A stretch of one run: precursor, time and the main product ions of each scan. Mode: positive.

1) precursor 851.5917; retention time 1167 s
167.0193 82
300.2940 91
407.2797 79
430.2567 84
435.2375 82
437.3452 75
447.2022 100
478.3504 89
498.1794 77
509.1090 95
565.2994 74
657.3089 79
749.7316 86
849.6838 82

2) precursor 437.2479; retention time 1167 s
219.1029 65
273.3394 60
322.3441 65
333.1641 92
334.9976 65
357.3472 100
360.3550 68
371.1478 68
375.3562 77
403.3969 67
421.3666 80
422.3565 68
433.3130 60
435.2144 60

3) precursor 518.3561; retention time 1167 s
148.0719 35
177.1033 37
189.1134 40
218.1171 36
351.1617 35
361.2661 37
366.2578 36
383.0922 36
395.2279 41
452.0005 39
514.8644 37
515.2709 49
515.3704 70
516.3588 100

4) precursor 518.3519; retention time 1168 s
157.1208 56
221.1372 69
243.9447 60
277.9651 52
451.7715 52
463.3341 52
475.2684 63
475.2988 56
477.3011 78
477.8580 52
485.3925 53
492.4779 61
515.3587 100
516.3547 79

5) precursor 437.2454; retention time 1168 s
95.0330 43
97.0458 42
119.0458 50
198.0934 45
199.1116 50
315.3214 48
317.2965 42
329.2482 48
339.3379 74
341.3656 55
357.3584 100
358.3442 43
399.2736 45
435.2296 48

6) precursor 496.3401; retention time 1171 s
173.0735 37
199.1179 48
242.2790 44
285.2234 69
336.8148 41
362.9256 52
431.2944 43
455.1218 39
481.8312 43
493.3720 46
493.4128 47
493.9690 41
494.4004 40
494.5537 100

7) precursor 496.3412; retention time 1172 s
173.0742 38
256.1333 39
283.1228 44
319.3213 47
358.3111 37
373.7156 44
386.1997 53
436.2807 42
455.3176 43
493.3906 53
494.2738 47
494.3607 42
494.5223 100
494.5547 38

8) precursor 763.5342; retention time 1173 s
109.9624 72
115.0732 78
123.1194 90
217.1095 91
258.9344 72
270.9592 78
288.2496 71
347.1752 72
427.2405 76
440.9659 100
499.3800 74
716.5649 74
759.7109 98
760.5406 76

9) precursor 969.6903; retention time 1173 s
260.9239 88
277.0805 86
287.0007 100
352.9022 77
358.3180 91
362.9253 84
432.0962 74
474.7880 74
493.1815 84
566.8958 89
676.0094 95
797.0114 75
906.8411 72
967.8049 88

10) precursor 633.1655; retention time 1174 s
173.0738 31
185.1301 25
186.1280 25
226.9504 32
232.8913 23
298.3041 35
362.9298 27
366.0060 23
375.2785 25
496.4033 27
517.3595 26
527.4720 23
628.0704 25
631.4474 100

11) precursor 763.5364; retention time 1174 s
121.9449 58
131.9237 64
246.2286 58
266.1672 67
270.2448 50
300.2142 56
349.2356 50
358.3097 100
404.3362 52
444.3022 56
488.8583 50
534.3002 56
586.9526 52
760.5761 64

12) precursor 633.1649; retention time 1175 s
226.9590 17
233.1745 16
243.9511 17
274.0834 17
296.2995 17
301.1456 17
450.9980 21
470.2748 17
515.6185 17
560.1104 17
630.5191 16
630.9323 19
631.2423 19
631.4366 100

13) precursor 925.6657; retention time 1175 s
256.9810 41
261.1285 73
325.0833 30
379.9255 36
439.1491 30
570.3880 31
591.4839 62
592.5087 28
899.4470 31
922.0016 100
922.9974 46
923.7331 30
923.8150 39
924.0078 64

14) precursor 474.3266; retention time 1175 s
130.9836 31
162.1374 34
172.1117 32
200.9527 32
319.1501 45
337.2305 32
367.2563 34
389.0518 39
402.8252 42
404.3366 34
464.3214 38
471.2830 48
471.3265 100
472.3156 46

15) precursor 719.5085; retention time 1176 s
145.0528 62
175.1065 53
189.1516 64
227.1143 53
283.1894 56
301.1360 100
375.2750 58
382.2977 58
383.3141 90
496.8384 52
589.2603 73
633.1689 56
716.6650 52
716.8729 58

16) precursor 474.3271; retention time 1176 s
111.0652 65
166.0874 57
240.2883 60
265.1822 58
320.8549 60
351.2149 62
362.2173 53
371.2005 62
410.8192 57
463.8417 53
471.2761 80
471.3299 100
471.4109 84
472.4026 57

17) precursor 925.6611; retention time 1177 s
107.0869 28
217.0843 38
261.1259 39
330.2326 34
356.0656 28
359.8877 33
481.2858 27
591.4978 34
598.9842 28
884.2816 30
921.7418 62
922.0101 100
923.0147 42
923.8441 30

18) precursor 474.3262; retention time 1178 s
156.1502 3
161.1058 4
188.1056 3
200.9523 4
311.1244 4
350.2165 5
384.4584 4
461.6887 4
463.8239 3
471.0971 4
471.3341 11
471.3722 5
472.3246 7
474.3193 100

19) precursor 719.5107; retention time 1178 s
133.1021 79
175.0468 77
197.9629 72
284.2065 92
423.2402 74
426.2099 80
441.2098 75
453.8026 100
566.3480 85
568.8754 74
602.9761 75
648.4832 75
682.3344 75
717.6771 77

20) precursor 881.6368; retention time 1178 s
137.0505 21
158.9657 18
161.1564 17
217.1063 100
218.1082 36
284.2635 19
304.9624 17
310.8190 17
322.2382 19
330.2366 25
447.2336 19
850.7471 19
879.7355 27
879.8553 20

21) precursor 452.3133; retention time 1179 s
71.0436 72
175.0199 73
181.9542 82
212.1099 85
226.2546 72
226.9677 72
280.9735 72
284.0680 73
316.0930 75
399.8712 93
409.0653 73
433.3962 78
443.8041 100
449.2504 88

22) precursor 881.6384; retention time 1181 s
167.9900 13
175.0351 14
215.1433 13
217.1051 100
218.1842 14
226.9521 20
253.0742 16
253.8950 16
313.9301 13
429.2140 18
442.9645 14
469.2990 18
481.2483 14
551.9528 16

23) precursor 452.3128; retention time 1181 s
101.0787 100
107.9676 82
137.0613 84
182.9322 77
278.1806 77
317.2856 79
329.1431 77
365.8076 91
419.3199 100
424.3109 81
442.3029 91
446.3051 81
449.1918 79
450.1549 81

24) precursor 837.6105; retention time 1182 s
152.0650 55
173.0728 100
175.1285 62
180.1646 58
226.9512 99
362.9173 88
390.9673 56
429.2154 72
504.2466 66
676.5243 53
770.8271 55
833.7233 83
835.7672 70
836.0598 56

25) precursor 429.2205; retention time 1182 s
102.0876 35
147.0367 39
149.1366 35
158.9621 69
210.9975 34
226.9128 46
226.9483 100
227.9544 37
291.0361 41
295.1522 36
302.3037 35
317.0858 66
427.2904 65
427.3401 37

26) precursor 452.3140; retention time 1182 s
101.0706 100
122.8453 60
177.1081 72
201.0820 66
212.1352 70
226.2538 58
264.7821 84
316.0245 67
317.1861 58
324.1860 66
381.2928 61
385.1624 63
404.1315 57
414.3095 72

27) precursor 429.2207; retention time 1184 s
132.9339 13
150.1986 14
158.9662 30
173.0767 14
226.9485 100
228.9719 18
291.1762 13
293.3436 14
317.0853 44
318.0878 15
322.7623 14
360.9031 20
426.3684 15
427.3050 15

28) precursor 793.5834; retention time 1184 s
163.0334 64
207.1104 63
227.9671 71
272.6948 71
294.9411 100
301.2397 61
323.7069 65
392.2462 86
455.3091 65
489.9554 68
655.5242 64
695.6479 69
710.4982 63
791.7305 92

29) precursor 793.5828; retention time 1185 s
184.8922 23
226.9536 38
337.1395 22
429.2172 21
430.9219 21
433.3340 22
452.8136 28
455.3158 22
523.7451 26
576.8619 24
594.4855 25
605.9147 21
791.7234 100
792.0630 22

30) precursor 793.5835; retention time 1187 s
214.9569 43
226.9487 63
290.1581 46
300.9633 41
317.1373 39
317.9247 42
333.0259 41
346.8893 39
368.9441 38
369.1949 40
455.3001 42
472.3792 42
549.2825 42
791.7191 100

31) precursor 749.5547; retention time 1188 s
97.1049 100
165.1113 98
217.0986 80
226.9507 78
400.2256 70
455.2779 80
461.2683 78
467.2851 68
495.1594 87
504.9373 73
599.0075 77
652.8931 78
728.6671 73
747.4617 77

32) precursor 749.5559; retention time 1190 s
145.0940 81
217.1107 95
270.9892 88
302.1429 81
421.2970 77
441.2928 93
472.8977 89
473.4888 82
476.9728 77
490.3930 75
514.7936 77
547.1406 100
551.7593 84
712.5494 89

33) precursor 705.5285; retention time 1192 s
158.9635 34
226.9504 100
271.0972 18
294.9409 29
420.8843 20
430.9161 97
431.9291 20
485.1049 17
498.9076 34
518.1404 17
525.3552 21
566.8912 22
672.4239 19
692.9697 18

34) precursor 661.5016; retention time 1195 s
158.9638 49
226.9573 98
263.8063 45
343.2226 41
401.9521 40
471.9522 39
531.3480 41
591.4916 77
592.4951 100
592.8182 49
600.1728 41
638.8424 41
658.3976 41
659.5263 57

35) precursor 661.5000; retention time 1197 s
158.9629 57
195.1051 45
226.9530 100
262.1373 42
320.9058 46
348.9054 38
378.8193 41
424.0580 54
430.9013 63
508.2205 39
591.4975 80
624.8586 41
628.8950 38
659.6006 45

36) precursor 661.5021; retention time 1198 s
158.9655 52
226.9518 100
229.0538 44
249.9507 47
255.1950 41
309.2835 47
336.9063 54
388.8722 45
430.9277 45
445.3156 48
491.9323 41
515.8959 45
591.4911 65
612.9223 54

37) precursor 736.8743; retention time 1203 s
158.9644 35
216.9254 14
226.9521 100
294.9310 19
330.2607 10
362.9288 14
430.9109 36
498.9077 16
566.8835 16
635.8768 11
658.1412 7
702.8693 19
703.8755 8
733.5176 11

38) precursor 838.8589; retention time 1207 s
158.9627 20
226.9501 100
228.9553 7
294.9384 4
362.9269 23
430.9111 27
431.9134 5
498.8985 13
566.8854 32
567.8882 7
634.8755 13
702.8663 27
703.8668 6
770.8499 6

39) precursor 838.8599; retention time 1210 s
158.9632 21
226.9507 100
227.9545 7
228.9505 5
294.9377 11
362.9267 22
430.9108 38
432.9209 6
498.8977 11
566.8871 33
634.8710 21
635.8735 5
702.8621 23
770.8492 15

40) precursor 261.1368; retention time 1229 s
131.0023 57
143.9981 87
157.9708 55
160.9844 46
167.0378 57
171.0096 45
171.9870 48
180.9465 100
200.0065 45
201.8912 47
220.9378 53
221.8890 46
224.9069 55
237.9080 76

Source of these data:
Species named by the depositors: Microbial and fungal isolates from lichen
Instrument: maXis
Study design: Microbial isolates (bacteria, fungi, cyanobacteria) were cultured from a Peltigera hymenina lichen on different agar media and extracted for LC-MS/MS. The data were co-networked with lichen scrape spectra to assign molecules to producer microbes.
Sample: material: agar culture extract
Dataset: Lichen isolates
